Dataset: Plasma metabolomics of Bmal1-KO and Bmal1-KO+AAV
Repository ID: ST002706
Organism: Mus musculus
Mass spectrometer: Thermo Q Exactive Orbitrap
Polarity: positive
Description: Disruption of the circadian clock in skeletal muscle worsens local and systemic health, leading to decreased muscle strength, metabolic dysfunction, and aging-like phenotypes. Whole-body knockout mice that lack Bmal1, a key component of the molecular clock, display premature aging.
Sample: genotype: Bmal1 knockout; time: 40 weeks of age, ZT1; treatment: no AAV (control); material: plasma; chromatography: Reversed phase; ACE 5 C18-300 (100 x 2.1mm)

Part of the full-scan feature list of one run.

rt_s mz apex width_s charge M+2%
541 260.185 2.1e5 3 1 -
542 452.736 7.7e5 3 2 -
542 197.117 1.2e5 3 1 -
543 122.547 6.5e5 1 - -
543 233.091 6.0e5 3 1 -
543 130.065 1.5e5 3 - -
543 251.091 1.2e5 2 1 -
543 233.080 1.1e5 3 1 -
544 461.933 4.1e5 3 3 -
544 218.138 2.0e5 3 1 -
544 179.063 1.1e5 3 1 -
545 238.107 6.3e5 3 1 -
547 156.042 7.3e5 83 - -
547 99.513 6.3e5 1 - -
547 112.018 5.2e5 1 - -
547 100.510 2.5e5 1 - -
547 98.014 1.9e5 1 - -
547 109.522 1.9e5 1 - -
547 184.985 1.6e5 2 - -
547 100.011 1.2e5 122 - -
547 108.518 1.1e5 1 - -
547 239.088 4.9e5 3 1 -
547 262.164 1.7e5 3 1 -
547 271.114 1.1e5 4 1 -
548 217.107 7.5e5 4 1 -
548 234.133 1.4e5 3 1 -
548 165.054 2.4e5 3 1 6
548 147.044 1.0e5 3 - -
550 81.521 2.6e5 9 - -
550 153.054 1.7e5 5 1 -
550 129.127 1.2e5 141 - -
551 181.085 1.8e5 3 1 -
553 201.184 1.3e5 3 - -
553 97.515 1.2e5 1 - -
554 182.985 4.1e5 1 - -
554 113.964 2.8e5 1 - -
554 89.507 2.2e5 1 - -
554 154.990 2.2e5 1 - -
554 141.958 2.2e5 1 - -
554 110.522 1.8e5 1 - -
554 109.023 1.4e5 2 - -
554 144.038 1.2e5 3 - -
554 105.070 2.4e5 3 1 -
554 133.065 1.3e5 3 - -
554 230.078 2.8e5 3 1 -
555 202.122 1.7e5 4 1 -
556 106.065 2.4e5 3 - -
557 178.086 1.1e5 3 1 -
559 294.169 4.5e5 3 1 -
559 201.112 1.8e5 3 - -
560 197.117 1.0e5 4 1 -
561 614.345 1.1e5 3 2 -
562 253.145 3.3e5 3 1 -
562 252.158 1.5e5 3 1 -
562 270.169 6.9e5 2 1 -
562 269.089 1.1e5 3 - -
562 81.521 2.8e5 11 - -
563 265.081 1.5e5 3 1 -
564 189.112 8.0e5 3 1 -
564 125.096 6.1e5 3 1 -
564 155.059 1.8e5 3 2 -
565 250.044 1.1e5 3 1 -
565 130.065 3.6e5 3 - -
565 188.070 2.4e5 3 1 -
565 160.075 2.3e5 3 1 -
565 163.544 1.8e5 3 2 -
565 146.060 2.0e5 3 - -
565 152.036 1.8e5 3 2 -
565 293.076 1.2e5 3 1 -
566 277.117 1.3e5 2 1 -
568 188.128 3.6e5 3 1 -
569 173.117 2.1e5 3 1 -
569 109.101 3.2e5 5 1 -
569 195.099 1.2e5 4 - -
570 239.162 1.9e5 5 1 -
570 220.136 5.4e5 2 1 5
570 203.110 2.0e5 2 1 -
571 183.079 1.3e5 7 - -
571 179.104 1.1e5 5 - -
571 660.021 1.1e5 3 3 -
571 157.122 3.2e5 5 1 -
572 578.320 1.5e5 3 3 -
572 436.159 1.3e5 3 1 -
573 81.521 3.0e5 7 - -
573 479.752 1.5e5 3 2 -
573 228.062 1.0e5 3 - -
574 188.128 9.3e5 3 1 -
574 113.060 5.5e5 3 1 -
574 544.638 1.9e5 4 3 -
575 81.521 2.8e5 9 - -
576 251.161 1.3e5 3 1 -
581 211.096 4.3e5 3 1 -
581 246.133 3.3e5 3 1 -
581 165.091 2.4e5 4 1 -
581 251.088 1.0e5 3 - -
581 218.211 6.3e5 3 1 -
582 188.128 1.5e5 3 - -
582 141.091 6.5e5 6 - -
585 274.201 2.1e5 3 1 -
586 81.521 2.8e5 6 - -
